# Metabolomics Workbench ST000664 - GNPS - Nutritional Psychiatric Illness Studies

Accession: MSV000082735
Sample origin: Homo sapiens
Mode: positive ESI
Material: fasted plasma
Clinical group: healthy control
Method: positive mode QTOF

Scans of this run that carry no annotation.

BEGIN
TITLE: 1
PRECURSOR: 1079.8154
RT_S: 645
m/z 116.9685 intensité 530 / m/z 195.0350 intensité 8681 / m/z 1079.8080 intensité 9999
END

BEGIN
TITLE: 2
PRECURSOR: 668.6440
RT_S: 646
m/z 369.3511 intensité 4126 / m/z 370.3547 intensité 9999 / m/z 371.3581 intensité 7358
END

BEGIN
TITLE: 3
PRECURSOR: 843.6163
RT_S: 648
m/z 195.0358 intensité 9999 / m/z 785.5790 intensité 656 / m/z 843.6175 intensité 2546
END

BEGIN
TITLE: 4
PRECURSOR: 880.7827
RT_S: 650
m/z 551.4990 intensité 1044 / m/z 552.5035 intensité 599 / m/z 577.5170 intensité 2382 / m/z 578.5203 intensité 7416 / m/z 579.5245 intensité 9136 / m/z 580.5355 intensité 6667 /
m/z 581.5384 intensité 6793 / m/z 605.5481 intensité 2288 / m/z 606.5513 intensité 7992 / m/z 607.5549 intensité 9999
END

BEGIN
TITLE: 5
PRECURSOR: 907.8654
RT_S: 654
m/z 577.5168 intensité 3257 / m/z 578.5187 intensité 6318 / m/z 579.5177 intensité 1728 / m/z 604.5347 intensité 2693 / m/z 605.5405 intensité 5679 / m/z 606.5472 intensité 8116 /
m/z 607.5558 intensité 9648 / m/z 608.5612 intensité 9999 / m/z 633.5726 intensité 4156 / m/z 634.5793 intensité 6503
END

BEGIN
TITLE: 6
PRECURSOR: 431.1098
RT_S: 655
m/z 116.9682 intensité 1664 / m/z 195.0363 intensité 7597 / m/z 237.0839 intensité 9999 / m/z 431.1161 intensité 761
END

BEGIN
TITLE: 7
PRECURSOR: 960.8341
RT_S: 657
m/z 415.3593 intensité 497 / m/z 441.3736 intensité 443 / m/z 645.5200 intensité 1418 / m/z 673.5126 intensité 1745 / m/z 737.6381 intensité 9999 / m/z 943.8040 intensité 5087 /
m/z 960.8251 intensité 5366
END

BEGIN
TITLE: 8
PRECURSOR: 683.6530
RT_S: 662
m/z 59.0633 intensité 9999 / m/z 195.0358 intensité 731 / m/z 341.0111 intensité 1160 / m/z 369.3492 intensité 1139 / m/z 427.0129 intensité 1297 / m/z 666.4335 intensité 450 /
m/z 666.4698 intensité 720 / m/z 666.4844 intensité 450
END

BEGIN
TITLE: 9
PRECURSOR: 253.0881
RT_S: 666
m/z 59.0631 intensité 4145 / m/z 116.9681 intensité 7333 / m/z 134.9788 intensité 668 / m/z 195.0356 intensité 9999 / m/z 253.0882 intensité 1160
END

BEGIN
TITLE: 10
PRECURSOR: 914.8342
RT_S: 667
m/z 565.5519 intensité 3172 / m/z 599.4961 intensité 1193 / m/z 613.5530 intensité 1235 / m/z 615.5704 intensité 4621 / m/z 617.5818 intensité 9999 / m/z 619.6010 intensité 2361 /
m/z 641.5851 intensité 9469 / m/z 643.5947 intensité 3422 / m/z 655.5646 intensité 1529 / m/z 897.8190 intensité 7710
END

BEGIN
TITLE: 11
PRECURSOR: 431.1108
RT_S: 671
m/z 116.9681 intensité 1662 / m/z 195.0352 intensité 7074 / m/z 237.0820 intensité 9999 / m/z 431.1114 intensité 768
END

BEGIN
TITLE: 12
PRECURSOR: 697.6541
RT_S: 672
m/z 59.0628 intensité 4426 / m/z 397.3750 intensité 1518 / m/z 397.3972 intensité 388 / m/z 398.3632 intensité 388 / m/z 398.3828 intensité 2446 / m/z 580.5217 intensité 469 /
m/z 582.5463 intensité 1268 / m/z 662.6311 intensité 701 / m/z 680.4273 intensité 406 / m/z 697.6575 intensité 9999
END
